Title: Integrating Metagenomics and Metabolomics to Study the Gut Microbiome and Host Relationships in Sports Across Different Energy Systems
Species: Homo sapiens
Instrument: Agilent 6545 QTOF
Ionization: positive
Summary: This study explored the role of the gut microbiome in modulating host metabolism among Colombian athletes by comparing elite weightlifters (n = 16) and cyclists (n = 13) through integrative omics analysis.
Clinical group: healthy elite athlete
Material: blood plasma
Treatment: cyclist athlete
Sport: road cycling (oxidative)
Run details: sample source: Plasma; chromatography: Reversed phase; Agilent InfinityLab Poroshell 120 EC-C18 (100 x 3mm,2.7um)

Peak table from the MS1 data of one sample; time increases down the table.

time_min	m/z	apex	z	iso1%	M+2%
17.36	593.598	1.6e3	-	-	-
17.38	849.774	2.9e3	-	-	-
17.38	868.632	2.6e3	-	-	-
17.38	949.229	2.3e3	-	-	-
17.38	601.479	2.3e3	-	-	-
17.38	631.485	2.0e3	-	-	-
17.38	740.523	1.9e3	-	-	-
17.38	853.955	1.9e3	3	144	-
17.38	719.576	1.5e3	-	-	-
17.39	779.543	7.4e3	-	-	-
17.39	778.575	4.3e3	-	-	-
17.39	862.787	2.7e3	-	-	-
17.39	824.616	2.5e3	-	-	-
17.39	984.292	2.2e3	-	-	-
17.39	355.284	2.1e3	-	-	-
17.39	393.321	1.9e3	-	-	-
17.39	855.653	1.8e3	-	-	-
17.39	850.606	1.7e3	-	-	-
17.41	101.060	7.0e3	-	-	-
17.41	516.425	6.6e3	1	38	-
17.41	393.299	5.7e3	-	-	-
17.41	371.316	5.4e3	-	-	-
17.41	971.242	5.3e3	-	-	-
17.41	111.045	4.4e3	-	-	-
17.41	794.682	4.2e3	-	-	-
17.41	890.499	2.1e3	-	-	-
17.41	976.493	2.1e3	-	-	-
17.41	794.722	2.1e3	-	-	-
17.41	800.637	2.0e3	-	-	-
17.41	1075.305	1.8e3	-	-	-
17.41	796.738	1.7e3	-	-	-
17.41	898.781	1.4e3	-	-	-
17.42	601.529	4.2e3	1	56	-
17.42	271.320	2.9e3	-	-	-
17.42	748.610	2.4e3	-	-	-
17.42	177.113	2.3e3	-	-	-
17.42	776.611	2.2e3	-	-	-
17.42	792.670	1.9e3	-	-	-
17.42	850.557	1.6e3	-	-	-
17.42	717.556	1.6e3	-	-	-
17.42	800.526	1.6e3	-	-	-
17.42	1055.297	1.6e3	-	-	-
17.42	210.186	1.5e3	-	-	-
17.42	923.470	1.4e3	-	-	-
17.44	284.332	6.3e3	-	-	-
17.44	764.587	3.1e3	-	-	-
17.44	974.479	2.7e3	-	-	-
17.44	600.468	2.3e3	-	-	-
17.44	770.679	2.0e3	-	-	-
17.44	883.307	2.0e3	3	130	-
17.44	777.587	1.9e3	-	-	-
17.44	792.709	1.8e3	-	-	-
17.44	753.566	1.8e3	-	-	-
17.44	830.624	1.7e3	-	-	-
17.44	840.633	1.7e3	-	-	-
17.44	834.751	1.6e3	-	-	-
17.46	819.610	8.9e3	-	-	-
17.46	883.496	5.5e3	-	-	-
17.46	283.263	2.4e3	-	-	-
17.46	948.726	2.3e3	-	-	-
17.46	824.605	2.3e3	-	-	-
17.46	767.701	2.1e3	-	-	-
17.46	796.697	2.0e3	-	-	-
17.46	924.480	2.0e3	-	-	-
17.47	628.376	7.9e3	1	50	-
17.47	774.542	2.1e3	-	-	-
17.47	589.446	2.0e3	-	-	-
17.47	901.805	1.9e3	-	-	-
17.47	580.502	1.8e3	-	-	-
17.49	566.412	2.7e3	-	-	-
17.49	755.605	1.9e3	-	-	-
17.51	515.414	5.2e3	-	-	-
17.51	1073.309	1.6e3	-	-	-
17.52	100.076	8.3e3	-	-	-
17.52	149.133	7.9e3	-	-	-
17.52	135.117	7.0e3	-	-	-
17.52	776.233	6.3e3	-	-	-
17.52	777.233	6.1e3	1	71	-
17.52	431.353	6.0e3	1	30	-
17.52	1000.790	6.0e3	1	83	-
17.52	848.771	5.0e3	-	-	-
17.52	163.148	4.0e3	-	-	-
17.52	537.397	3.9e3	-	-	-
17.52	177.164	3.6e3	-	-	-
17.52	656.513	3.3e3	-	-	-
17.52	532.440	2.9e3	-	-	-
17.52	414.270	1.7e3	-	-	-
17.52	227.201	1.7e3	-	-	-
17.54	69.070	8.9e3	-	-	-
17.54	121.101	8.3e3	-	-	-
17.54	111.117	7.4e3	-	-	-
17.54	57.070	6.7e3	-	-	-
17.54	95.086	6.2e3	-	-	-
17.54	83.086	5.6e3	-	-	-
17.54	55.055	5.0e3	-	-	-
17.54	111.080	5.0e3	-	-	-
17.54	107.086	4.6e3	-	-	-
17.54	125.096	4.6e3	-	-	-
17.54	360.324	4.3e3	-	-	-
17.54	123.117	4.3e3	-	-	-
